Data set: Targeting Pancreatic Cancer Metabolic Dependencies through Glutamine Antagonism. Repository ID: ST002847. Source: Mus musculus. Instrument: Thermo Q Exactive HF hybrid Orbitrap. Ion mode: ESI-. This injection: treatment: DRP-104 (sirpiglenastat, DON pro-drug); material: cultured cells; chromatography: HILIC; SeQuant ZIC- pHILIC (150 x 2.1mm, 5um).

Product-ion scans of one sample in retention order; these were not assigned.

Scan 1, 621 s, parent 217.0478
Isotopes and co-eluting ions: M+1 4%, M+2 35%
strong (>30%): 77.9924 78.0036 78.0090 78.0177 78.0259 121.8560 121.8775 121.8882 121.9039 181.0711
medium (5-30%): 73.9572 77.9631 77.9698 77.9816 77.9974 78.0228 78.0304 78.0410 119.0384 121.8357 121.8503 121.9142 128.8585

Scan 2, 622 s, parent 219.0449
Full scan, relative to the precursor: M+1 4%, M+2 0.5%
strong (>30%): 77.9883 78.0007 78.0107 78.0161 78.0254 121.8339 121.8583 121.8714 121.8824 121.9006 211.0763
medium (5-30%): 77.9768 121.9196 172.9631 181.0719

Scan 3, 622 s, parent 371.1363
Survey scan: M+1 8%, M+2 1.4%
strong (>30%): 371.1371
medium (5-30%): 77.9891 77.9983 78.0041 78.0107 121.8597 121.8775 121.9023 211.0618
weak (<5%): 61.0093 77.9441 77.9625 77.9795 78.0164 78.0184 78.0229 78.0268 121.8321 121.8490 121.8686 121.8917 121.9237 155.8031 175.1724 182.0723 182.0910 207.0682 356.9081

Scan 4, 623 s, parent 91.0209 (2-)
strong (>30%): 74.9898 93.0003
medium (5-30%): 59.9661 75.9612 77.9781 77.9882 77.9989 78.0120 78.0252 91.0209
weak (<5%): 51.8721 66.4854 72.9436 74.0394 77.9674 77.9936 78.0041 83.8957 85.1278 95.8682 95.8752

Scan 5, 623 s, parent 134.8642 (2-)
strong (>30%): 134.8644
medium (5-30%): 77.9892 78.0005 78.0096 78.0150 78.0237 110.5417 121.8330 121.8557 121.8775 121.8945 121.9050 121.9218
weak (<5%): 54.1745 66.8498 75.0076 77.9668 77.9783 77.9825 78.0189 93.7342 101.8739 107.2731 115.0555 118.7311 121.8096 121.8459 121.9119

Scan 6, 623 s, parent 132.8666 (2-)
strong (>30%): 132.8669
medium (5-30%): 77.9800 77.9912 78.0023 78.0111 78.0162 78.0201 78.0250 110.2631 121.8346 121.8569 121.8785 121.8951 121.9058 128.6070
weak (<5%): 56.3086 60.5009 63.2057 72.9747 77.9688 77.9749 78.0346 93.7326 95.5760 110.2553 121.8120 121.8473 121.9219

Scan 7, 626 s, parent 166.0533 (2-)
strong (>30%): 79.9563 166.0537
medium (5-30%): 77.9866 78.0118 121.8531 121.8756 121.8909 121.9019
weak (<5%): 77.9597 77.9761 77.9815 77.9920 78.0031 78.0074 78.0202 78.0248 80.9641 91.4925 110.6644 110.6737 121.8110 121.8223 121.8316 121.8447 121.9181 179.3792 182.9371 182.9552

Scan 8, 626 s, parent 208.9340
strong (>30%): 77.9787 77.9855 77.9912 77.9982 78.0072 78.0132 78.0172 78.0226 121.8336 121.8463 121.8578 121.8706 121.8886 121.9008 121.9091 121.9195 182.1930
medium (5-30%): 59.0129 66.9383 72.0798 77.9742 109.0876

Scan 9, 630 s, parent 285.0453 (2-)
strong (>30%): 249.0246 267.0354
medium (5-30%): 76.9690 77.9847 77.9907 78.0009 78.0091 78.0141 78.0218 94.9795 121.8481 121.8682 121.8798 121.8950 205.0170 223.0271 285.0456
weak (<5%): 77.9746 77.9949 78.0049 110.8436 118.9794 120.9762 121.8296 121.8590 121.9050 121.9200 213.7594

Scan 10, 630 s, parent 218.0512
strong (>30%): 77.9801 77.9865 77.9920 78.0038 78.0125 78.0176 78.0264 121.8504 121.8728 121.8840 121.9014 121.9187 213.9847
medium (5-30%): 77.9823 77.9984 78.0218 78.0358 121.8425 121.9284 128.9899 182.8188 207.8361 213.9645

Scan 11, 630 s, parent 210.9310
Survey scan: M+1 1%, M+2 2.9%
strong (>30%): 77.9884 78.0011 78.0115 78.0170 121.8508 121.8615 121.8759 121.8963 121.9063
medium (5-30%): 66.0096 77.9682 77.9764 77.9809 77.9938 78.0072 78.0263 78.9581 120.9938 121.8365 121.8867 121.9255 151.8963 182.2088

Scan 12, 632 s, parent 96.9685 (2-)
strong (>30%): 78.9580
medium (5-30%): 77.9747 77.9825 77.9876 77.9950 77.9998 78.0104 78.0203 96.9682 110.7930
weak (<5%): 54.1726 78.0249 78.0645 99.8124 110.8014 111.4431

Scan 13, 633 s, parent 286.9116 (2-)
strong (>30%): 214.9137 232.9247
medium (5-30%): 77.9859 77.9979 78.0038 78.0132 78.0222 110.3031 121.8496 121.8732 121.8843 121.8920 121.9198 251.0249
weak (<5%): 73.1958 77.9665 77.9916 98.7216 110.2944 121.8194 121.8279 121.9020 155.4361 174.6734 182.3358 217.1952 269.0361 304.7635

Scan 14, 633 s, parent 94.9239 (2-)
strong (>30%): 76.9690
weak (<5%): 77.9764 77.9885 78.0002 78.0097 94.9239 110.0866

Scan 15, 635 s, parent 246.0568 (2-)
strong (>30%): 79.9563 121.8801 166.0537 196.0645
medium (5-30%): 77.9564 77.9686 77.9790 77.9901 77.9960 78.0008 78.0059 78.0090 78.0145 78.0228 78.0275 110.8284 121.8285 121.8366 121.8484 121.8590 121.8951 121.9218 126.9470 129.2646 183.1941 212.7512 212.7713 246.0577

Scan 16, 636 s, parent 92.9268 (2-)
strong (>30%): 77.9897 78.0023 78.0112 92.9270
medium (5-30%): 70.6488 74.9899 76.9868 77.9785 77.9970 78.0070 78.0255 79.8017 94.9973 110.3854 110.3932

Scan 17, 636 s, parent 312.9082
strong (>30%): 78.0119 121.8560 258.9217 276.9315
medium (5-30%): 77.9751 77.9791 77.9875 78.0007 78.0071 78.0182 78.0230 121.8714 121.8833 121.8933 121.9042 121.9236 213.8450 214.9140 312.9084

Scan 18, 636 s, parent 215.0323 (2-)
strong (>30%): 77.9894 77.9979 78.0100 78.0223 110.0517 121.8540 121.8710 121.8824 121.8945 121.9183
medium (5-30%): 56.8527 77.3950 77.9653 77.9796 78.0035 95.3989 99.6873 121.8350 128.3621 162.5029 216.6706 222.2372

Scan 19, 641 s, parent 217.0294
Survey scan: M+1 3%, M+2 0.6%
strong (>30%): 77.9899 77.9944 77.9996 78.0047 78.0119 78.0169 78.0243 121.8343 121.8535 121.8711 121.8818 121.8960 121.9058
medium (5-30%): 77.9546 77.9656 77.9797 77.9835 78.0372 121.9204 182.7966

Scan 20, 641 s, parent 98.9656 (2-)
strong (>30%): 77.9748 77.9896 77.9992 78.0112 78.0241 110.3203
medium (5-30%): 66.8244 73.3960 73.8541 77.9794 78.0039 78.0167 78.0454 79.7635 93.7362 110.3309

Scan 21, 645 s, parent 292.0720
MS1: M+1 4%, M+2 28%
strong (>30%): 78.9580 242.0800
medium (5-30%): 77.9895 78.0025 78.0134 121.8492 121.8764 121.8980 168.0429 212.1290
weak (<5%): 77.9768 77.9808 77.9977 78.0081 78.0238 121.8341 121.8603 121.9181 121.9272 152.9956

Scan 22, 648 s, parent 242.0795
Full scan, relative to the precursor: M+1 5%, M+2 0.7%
strong (>30%): 78.9580 168.0424 242.0799
medium (5-30%): 152.9951 171.0054
weak (<5%): 77.9876 78.0088 121.8557 121.8737 121.8952 212.1117

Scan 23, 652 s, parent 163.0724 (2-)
strong (>30%): 100.0556 163.0728
medium (5-30%): 75.0117 77.9894 78.0136 86.0442 87.0520 118.0792 121.8517 121.8788 121.8995 145.0490 145.0622
weak (<5%): 72.0332 77.9762 77.9840 77.9971 78.0026 78.0079 78.0238 111.0750 111.0850 116.0497 116.0635 121.8275 121.8435 121.8675 121.9192

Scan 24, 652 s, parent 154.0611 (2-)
strong (>30%): 93.0448 137.0350 154.0614
medium (5-30%): 77.9880 77.9967 78.0085 78.0137 80.0368 81.0446 110.0713 121.8462 121.8740 121.8966 121.9168 136.0509
weak (<5%): 67.0291 72.0078 77.9751 78.0022 78.0193 78.0245 93.7346 108.0559 109.0397 110.7381 110.7464 121.8306 121.8572

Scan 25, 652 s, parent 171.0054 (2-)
strong (>30%): 78.9580
medium (5-30%): 77.9998 78.0121 96.9682 121.8745 121.8976 171.0076
weak (<5%): 77.9770 77.9860 77.9914 78.0068 78.0231 96.9591 110.4816 110.4903 121.8303 121.8471 121.8572 121.8875 121.9194 182.6406

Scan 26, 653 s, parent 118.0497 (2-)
strong (>30%): 72.0081 74.0238 121.8746
medium (5-30%): 73.8628 77.9773 77.9861 77.9918 78.0004 78.0072 78.0118 78.0187 78.0232 110.3389 118.0499 121.7740 121.8302 121.8576 121.8878 121.8971 121.9101 121.9198
weak (<5%): 57.6067 73.8673 77.9189 110.3464 111.1000

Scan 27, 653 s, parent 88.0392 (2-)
strong (>30%): 77.9872 78.0081 78.0154 88.0394
medium (5-30%): 55.3376 55.8051 73.6875 77.9738 77.9780 77.9964 78.0013 78.0038 78.0197 82.2677 95.4166 98.3816

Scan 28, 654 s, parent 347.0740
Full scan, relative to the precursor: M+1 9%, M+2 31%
strong (>30%): 77.9898 78.0010 78.0098 78.0237 113.0235 121.8528 121.8748 121.8909 121.9020 213.8533 347.0753
medium (5-30%): 77.9665 77.9782 77.9845 78.0055 78.0183 78.0472 121.9174 129.0516 161.0450 182.8956

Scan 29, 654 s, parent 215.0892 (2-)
strong (>30%): 77.9804 77.9902 78.0002 78.0071 78.0128 78.0244 110.5300 121.8301 121.8487 121.8588 121.8787 121.8920 121.9031
medium (5-30%): 50.6399 62.5415 71.2909 75.2612 77.9604 77.9703 77.9755 93.7340 96.0899 121.8400 121.9169 146.4178 167.3509 182.7069 182.7237

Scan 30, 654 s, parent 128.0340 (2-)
strong (>30%): 77.9912 78.0016 78.0130 121.8339 121.8524 121.8716 121.8820 121.8951 121.9062 128.0346
medium (5-30%): 53.2968 77.9559 77.9664 77.9766 77.9819 78.0251 95.5680 95.5742 102.8884 110.2497 110.2580 121.8630 121.9191

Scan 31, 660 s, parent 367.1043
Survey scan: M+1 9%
strong (>30%): 367.1059
medium (5-30%): 77.9857 77.9969 78.0026 78.0111 85.0092 113.0231 121.8507 121.8728 121.8830 121.8907 121.9016 121.9171 127.0198 187.0412 211.1144 247.0626 307.0833
weak (<5%): 71.0127 77.9752 78.0195 85.0280 96.0804 110.8470 110.8575 157.0300 359.0992 359.1480

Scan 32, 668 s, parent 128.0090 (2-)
strong (>30%): 77.9908 77.9996 78.0112 78.0230 121.8517 121.8805 121.9033 128.0093
medium (5-30%): 52.3310 62.4421 77.9771 77.9856 78.0063 78.0169 78.0353 90.3651 95.8907 95.8976 104.5799 110.6250 110.6340 121.7678 121.8342 121.8697 121.8926 121.9236

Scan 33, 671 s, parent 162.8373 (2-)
strong (>30%): 100.0556 145.0490
medium (5-30%): 72.0333 75.0119 77.9924 77.9996 78.0058 78.0154 86.0445 87.0523 110.7919 116.0505 116.0634 118.0793 121.8755 121.8881 121.9073 145.0620
weak (<5%): 71.0442 77.9794 77.9874 78.0250 121.8354 121.8437 121.8607 121.8673 127.0512 145.0150

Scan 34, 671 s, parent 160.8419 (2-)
strong (>30%): 77.9668 77.9758 77.9841 77.9887 77.9961 78.0027 78.0083 78.0134 110.3545 121.8326 121.8414 121.8491 121.8752 121.8884 121.8959 121.9088
medium (5-30%): 67.0380 78.0232 78.0296 93.7316 117.8952 121.8075 121.8589 121.8659 121.9176 121.9288 160.8424

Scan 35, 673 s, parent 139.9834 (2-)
strong (>30%): 95.9335 139.9836
medium (5-30%): 76.0216 77.9746 77.9886 77.9973 78.0090 78.0209 121.8291 121.8460 121.8566 121.8747 121.8976
weak (<5%): 53.7179 74.4202 77.9650 78.0024 83.8771 95.8417 95.9545 110.5678 110.5775 121.6843 121.8642 121.8864 121.9188 128.9707

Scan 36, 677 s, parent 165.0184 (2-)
strong (>30%): 121.0285
medium (5-30%): 77.9726 77.9779 77.9855 77.9911 77.9986 78.0030 78.0085 78.0192 78.0241 93.7377 110.4939 110.5020 110.5116 121.8175 121.8308 121.8441 121.8553 121.8694 121.8798 121.8879 121.9007 121.9200 128.9016 165.0185
weak (<5%): 78.0778 95.7882 119.9771

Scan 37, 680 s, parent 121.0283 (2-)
strong (>30%): 77.9790 77.9890 78.0002 78.0082 78.0137 78.0215 121.0287
medium (5-30%): 58.9445 77.9682 93.7342 95.8369 95.8442 104.3198 110.3073 110.5531 110.5612 110.5699 128.9529 128.9637

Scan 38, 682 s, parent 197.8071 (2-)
strong (>30%): 77.9784 77.9882 77.9983 78.0064 78.0111 78.0233 110.7775 121.8327 121.8520 121.8716 121.8870 121.8961 214.1585
medium (5-30%): 77.9634 77.9680 77.9738 77.9838 78.0187 84.5500 110.7865 117.8416 121.7922 121.8240 121.8435 121.9113 121.9205 163.9341 183.1218

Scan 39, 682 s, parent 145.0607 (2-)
strong (>30%): 77.9916 78.0114 110.5302 121.8537 121.8752 121.9010 127.0501 128.0344 145.0611
medium (5-30%): 77.9570 77.9759 77.9799 77.9862 77.9972 78.0024 78.0193 78.0240 84.0444 93.7313 101.0713 109.0393 110.5386 121.8311 121.8834 121.8905 121.9168 139.9206 152.3188

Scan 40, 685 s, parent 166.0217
strong (>30%): 79.9564 122.0319
medium (5-30%): 77.9808 77.9883 78.0017 78.0127 78.0223 121.0286 121.8532 121.8775 121.8991 121.9191 128.9370
weak (<5%): 56.9878 77.9592 77.9766 78.0062 78.0271 80.9639 93.9717 121.8380 121.8882 121.9286 128.9259 134.0048

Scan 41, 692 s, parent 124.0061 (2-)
strong (>30%): 79.9563 124.0064
weak (<5%): 78.0001 78.0113 121.8544 121.8712 121.8935

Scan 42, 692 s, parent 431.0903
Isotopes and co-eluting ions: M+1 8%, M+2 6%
strong (>30%): 79.9563 124.0062 306.0770
medium (5-30%): 77.9738 77.9787 77.9851 77.9906 77.9974 78.0066 78.0122 78.0214 121.8436 121.8517 121.8764 121.8957 121.9132 121.9217 128.0340 143.0452 179.0453 210.0886 254.0787 272.0900 357.0257
weak (<5%): 160.0072 182.1553

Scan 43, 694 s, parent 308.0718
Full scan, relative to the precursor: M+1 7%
strong (>30%): 77.9866 78.0008 78.0049 78.0121 121.8744 121.8964 128.0344 143.0453 211.8820 308.0742
medium (5-30%): 77.9642 77.9788 77.9962 78.0165 78.0230 121.8456 121.8568 121.8825 121.9042 121.9163 152.0627 162.0027 179.0455 210.0881 222.8208 254.0779 272.0892 274.0947

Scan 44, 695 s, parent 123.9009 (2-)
strong (>30%): 79.9563
medium (5-30%): 123.9011
weak (<5%): 106.9799

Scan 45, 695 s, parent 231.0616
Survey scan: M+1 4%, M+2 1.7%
strong (>30%): 78.0099 115.0026 115.0503 116.0341 121.8479 121.8688 121.8945 231.0630
medium (5-30%): 71.0126 73.0396 77.9741 77.9786 77.9843 77.9899 77.9963 78.0006 78.0046 78.0174 78.0220 88.0394 101.0707 121.8366 121.8578 121.8861 121.9115 121.9210 132.0292 187.0721

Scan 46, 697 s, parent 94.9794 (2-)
strong (>30%): 76.9690 94.9796
weak (<5%): 78.0108

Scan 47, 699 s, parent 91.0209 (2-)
strong (>30%): 74.9898 93.0004
medium (5-30%): 59.9662 75.9610 77.9915 78.0024 78.0105 78.0241 91.0209
weak (<5%): 77.9762 77.9861 77.9970 78.0159

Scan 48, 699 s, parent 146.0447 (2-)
strong (>30%): 102.0551 121.8726 128.0346
medium (5-30%): 77.9657 77.9786 77.9854 77.9909 78.0069 78.0129 78.0223 83.7000 93.0683 94.6442 95.6483 99.4414 110.3362 121.8254 121.8349 121.8482 121.8589 121.8909 121.9017 121.9098 121.9203 128.6919 128.7021 135.4017 146.0449

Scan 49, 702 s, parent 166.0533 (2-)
strong (>30%): 79.9563 166.0536
medium (5-30%): 77.9790 77.9864 77.9915 77.9944 77.9992 78.0092 78.0245 110.6741 121.8315 121.8459 121.8566 121.8708 121.8815 121.8915 121.9017 121.9210
weak (<5%): 52.8603 77.9743 77.9957 78.0191 93.7341 105.1552 110.6832 129.0990 152.5206 175.5039

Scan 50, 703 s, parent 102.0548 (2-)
strong (>30%): 77.9803 77.9887 77.9944 78.0027 78.0137 78.0254 102.0549 110.3682
medium (5-30%): 66.4743 71.6165 77.9641 90.0635 95.6612 95.6676 98.6416 110.3041 110.3594 112.7665 118.7771

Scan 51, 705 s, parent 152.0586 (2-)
strong (>30%): 107.0654 134.0481 152.0589
medium (5-30%): 77.9914 77.9988 78.0095 78.0150 110.4037 121.8556 121.8704 121.8818 121.9017 128.7720
weak (<5%): 54.1016 56.9130 77.9782 78.0052 78.0247 87.0450 93.7344 95.6972 97.3972 107.0871 110.3953 121.7852 121.8299 121.9211 142.6264
